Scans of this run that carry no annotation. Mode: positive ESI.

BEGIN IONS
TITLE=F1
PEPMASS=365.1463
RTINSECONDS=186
151.0956 43
163.0233 43
171.1407 41
175.1180 41
189.0779 75
195.9138 67
219.1394 48
223.1392 44
231.1703 49
233.0943 45
243.0788 51
254.1511 48
294.1095 52
321.0305 57
344.6613 39
347.1862 71
349.1966 100
363.2177 65
END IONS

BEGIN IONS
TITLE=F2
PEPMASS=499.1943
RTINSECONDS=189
125.0613 6
151.0384 100
152.0440 10
153.0542 5
154.0604 5
169.0491 17
185.0811 25
295.0815 16
313.0893 17
314.0929 4
499.1926 24
END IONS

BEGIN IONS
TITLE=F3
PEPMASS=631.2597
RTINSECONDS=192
140.0438 5
181.0187 7
181.0486 100
182.0495 8
199.0573 12
207.1390 5
217.1151 5
235.1319 5
253.1480 10
271.1530 4
289.1635 14
290.1688 5
321.1588 4
343.1023 32
END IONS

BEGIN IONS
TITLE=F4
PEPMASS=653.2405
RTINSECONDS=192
337.1038 100
338.1055 24
653.2487 17
END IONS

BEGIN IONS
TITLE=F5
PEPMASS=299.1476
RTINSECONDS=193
105.0339 7
106.0403 5
109.1006 5
119.0873 6
143.0930 5
144.9673 9
222.1002 5
226.0111 6
232.0038 5
235.1215 5
256.0590 6
261.1156 10
263.1779 7
270.2022 5
271.1541 5
281.1530 6
283.2013 6
299.1468 100
END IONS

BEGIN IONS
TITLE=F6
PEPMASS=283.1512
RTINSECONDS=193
99.0408 5
107.0870 7
121.0993 9
129.0518 5
132.0571 6
185.1195 6
203.1086 9
208.9425 7
223.1325 9
227.1325 6
235.0702 5
245.1491 7
247.1404 8
265.1044 6
265.1439 8
281.1265 6
281.1806 14
283.1496 100
END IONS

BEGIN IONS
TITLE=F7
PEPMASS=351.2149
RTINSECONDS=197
123.9649 3
135.1198 3
151.1012 3
167.0709 3
184.1084 3
195.0677 3
230.8831 3
235.0952 16
246.0529 4
251.1216 3
263.0725 3
293.1324 6
318.2194 3
333.2077 3
349.1283 3
349.1647 13
349.1982 4
351.2122 100
END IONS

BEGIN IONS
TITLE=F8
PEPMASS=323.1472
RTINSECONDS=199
108.0807 4
137.0881 4
150.0694 5
150.0895 6
168.1034 29
178.0845 4
197.0272 7
219.0625 5
243.0511 7
274.1546 7
274.6942 5
283.1415 5
303.1734 10
306.2072 5
321.0750 4
321.1291 6
321.1690 19
323.1464 100
END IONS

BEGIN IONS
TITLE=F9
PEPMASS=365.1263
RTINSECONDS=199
81.0666 25
123.0388 20
151.0954 20
157.1010 16
181.0846 21
187.0275 18
224.1034 16
249.1797 16
251.1329 16
271.0873 21
271.1116 16
275.1607 17
313.0889 20
318.0622 25
347.1446 30
347.1902 22
363.1757 100
363.2164 53
END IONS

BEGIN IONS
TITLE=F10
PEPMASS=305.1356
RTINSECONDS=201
97.1060 5
124.9314 5
128.0762 5
137.0579 5
144.9735 7
153.0915 4
169.0881 6
204.0048 7
209.8148 6
215.0291 10
225.1092 5
249.1293 5
259.0905 6
263.1178 5
268.8711 5
276.0385 5
294.6856 5
305.1382 100
END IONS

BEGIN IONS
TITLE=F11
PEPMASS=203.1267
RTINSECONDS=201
82.0775 7
93.0670 7
97.0972 13
99.0440 6
113.9631 7
116.9764 7
121.0509 7
121.1020 38
136.1143 7
139.1093 21
140.1203 6
145.0482 5
170.0600 10
171.0711 11
174.9923 5
185.1201 15
191.0674 8
203.1260 100
END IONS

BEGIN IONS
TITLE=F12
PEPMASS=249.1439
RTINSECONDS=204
95.0891 5
101.0620 6
125.0562 4
133.0827 6
158.7995 6
162.9923 5
163.0297 5
215.0229 5
218.0085 4
218.0501 4
220.0841 6
226.0276 5
229.8690 5
231.0509 5
232.1331 4
241.0475 6
244.8833 4
249.1437 100
END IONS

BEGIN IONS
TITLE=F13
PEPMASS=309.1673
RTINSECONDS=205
99.0461 10
105.0293 8
119.0871 12
137.0950 9
161.0991 8
167.1052 7
224.1254 7
233.2258 8
247.0822 12
263.1511 9
267.1398 8
286.0736 8
287.0229 8
293.2298 7
307.0984 17
307.1604 10
307.2279 9
309.1649 100
END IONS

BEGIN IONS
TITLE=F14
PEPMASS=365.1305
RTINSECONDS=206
93.0703 2
163.0722 2
164.0607 3
164.9184 2
177.1236 3
195.1006 3
200.0905 2
224.0998 2
241.1659 2
251.1178 2
269.1705 2
293.1118 2
331.1900 2
346.9556 2
347.1805 4
363.1828 3
363.2196 2
365.1356 100
END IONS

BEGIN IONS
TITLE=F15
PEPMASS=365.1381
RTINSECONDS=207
119.0834 3
123.0742 2
137.0623 2
143.0838 2
149.0233 3
187.0991 2
191.0778 2
195.0518 2
201.0962 2
217.1194 2
320.1824 2
329.1700 4
335.2197 2
346.1579 2
359.4356 2
363.1738 4
363.2194 5
365.1357 100
END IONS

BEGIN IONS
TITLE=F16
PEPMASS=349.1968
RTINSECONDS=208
107.0479 5
107.0729 3
115.0740 6
125.0974 4
189.1180 5
202.9020 3
205.0050 3
215.0667 3
289.1760 4
304.2933 4
313.1723 3
315.1807 3
320.9868 3
331.1817 3
347.1579 5
347.1932 5
347.2658 6
349.1994 100
END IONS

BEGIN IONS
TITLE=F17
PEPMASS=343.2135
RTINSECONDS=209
96.0553 4
105.0334 19
115.0400 4
143.0706 5
155.1015 4
163.0751 100
164.0794 7
172.0678 5
177.1348 5
198.1850 4
270.0728 4
294.0383 4
323.1966 5
324.1053 6
END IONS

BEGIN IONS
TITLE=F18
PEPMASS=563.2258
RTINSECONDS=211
149.0580 4
249.1080 21
250.1244 4
337.1042 100
338.1064 17
561.2379 5
END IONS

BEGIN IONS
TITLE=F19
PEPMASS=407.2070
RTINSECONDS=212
109.0643 5
167.0692 7
204.9467 6
212.0571 5
228.2349 6
233.1183 10
251.1239 27
263.0892 6
281.0604 6
294.1275 8
324.8977 6
376.6594 5
378.1101 5
386.0108 6
405.1328 5
405.1767 12
405.2075 13
407.2053 100
END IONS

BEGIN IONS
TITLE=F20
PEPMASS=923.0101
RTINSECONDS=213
247.9310 16
250.9109 7
319.9325 8
321.9283 21
341.9391 7
433.9462 10
453.9499 11
454.9322 5
545.9529 6
565.9609 22
566.9542 6
657.9725 5
677.9761 44
678.9761 5
789.9893 56
790.9913 9
808.0010 5
923.0145 100
END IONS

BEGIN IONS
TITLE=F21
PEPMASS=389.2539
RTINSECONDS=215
105.0743 4
111.0759 4
125.1001 4
141.0955 3
149.0583 6
181.0869 4
189.1157 7
194.9940 4
197.0248 5
217.0848 4
309.1109 4
337.0782 4
339.6533 5
369.1697 6
371.1844 4
387.1427 5
387.2395 9
389.2513 100
END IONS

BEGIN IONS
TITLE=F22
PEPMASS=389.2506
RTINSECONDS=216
94.9235 8
143.1101 12
149.0272 12
195.0806 8
200.0916 7
205.0449 10
215.0209 13
217.0807 9
225.0762 8
247.0880 8
272.1753 8
290.1489 7
322.1364 8
341.1024 8
387.0518 12
387.1561 8
387.2320 39
389.2520 100
END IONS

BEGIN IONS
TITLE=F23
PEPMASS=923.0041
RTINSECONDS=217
229.9204 4
245.9350 9
247.9326 16
248.9149 4
319.9306 8
321.9293 14
341.9346 4
433.9420 6
453.9463 8
565.9624 19
566.9513 4
657.9714 8
677.9762 43
678.9778 6
789.9886 54
790.9919 10
808.0020 5
923.0135 100
END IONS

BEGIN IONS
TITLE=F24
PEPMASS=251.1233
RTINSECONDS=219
97.9702 6
126.0879 10
128.1604 9
131.0693 7
133.0152 8
136.1084 10
150.0650 9
157.1009 8
177.0421 9
193.1558 7
207.0591 11
215.0503 7
222.9985 8
225.0450 7
226.0697 13
230.0827 6
237.0773 6
251.1244 100
END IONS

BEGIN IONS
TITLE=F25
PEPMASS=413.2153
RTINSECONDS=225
125.0951 9
163.1139 8
199.1491 8
209.0192 8
231.1274 9
239.1230 9
242.0539 7
272.1058 7
297.1441 7
329.1808 10
341.0963 12
370.1508 8
377.2332 9
382.1270 7
392.1094 7
411.1632 19
411.1958 15
413.2161 100
END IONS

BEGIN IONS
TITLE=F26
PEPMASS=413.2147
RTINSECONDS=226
137.0933 9
142.0110 8
159.0460 6
169.0863 5
219.1422 9
224.7419 7
245.1337 7
267.0573 5
267.1598 6
269.1240 6
283.0907 5
308.0891 6
358.1644 5
365.9064 6
373.9992 6
394.1830 9
411.1967 7
413.2150 100
END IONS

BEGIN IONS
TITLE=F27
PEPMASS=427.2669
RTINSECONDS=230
127.0517 4
149.0937 5
155.1059 9
173.1355 5
189.1117 5
209.1523 7
210.1296 9
235.1379 5
289.1567 5
292.9811 4
341.1401 8
343.1169 6
375.8492 5
392.2044 5
395.2516 5
399.1631 7
425.2119 26
427.2656 100
END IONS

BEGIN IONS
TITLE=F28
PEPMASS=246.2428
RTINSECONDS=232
84.0877 3
105.0296 4
117.0700 4
134.9639 3
168.0700 3
184.0706 4
185.1225 5
189.1090 3
195.0247 3
197.0094 2
199.0731 7
204.0194 3
222.0052 2
226.1119 8
228.2328 7
229.1415 3
229.9771 2
246.2407 100
END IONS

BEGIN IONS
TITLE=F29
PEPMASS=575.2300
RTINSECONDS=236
261.1098 56
262.1131 8
337.1048 100
338.1057 22
365.1321 4
END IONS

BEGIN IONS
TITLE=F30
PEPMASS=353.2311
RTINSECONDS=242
83.0855 2
123.0457 2
137.0988 2
143.1106 2
147.0781 2
151.0735 2
185.1138 2
203.0648 2
215.1023 2
230.1415 5
235.1299 2
253.2077 2
255.9955 2
273.1867 3
320.9205 2
351.1662 2
351.2107 11
353.2284 100
END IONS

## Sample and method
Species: Homo sapiens
MS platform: maXis
This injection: material: feces
Title: Danone fermentation study
Repository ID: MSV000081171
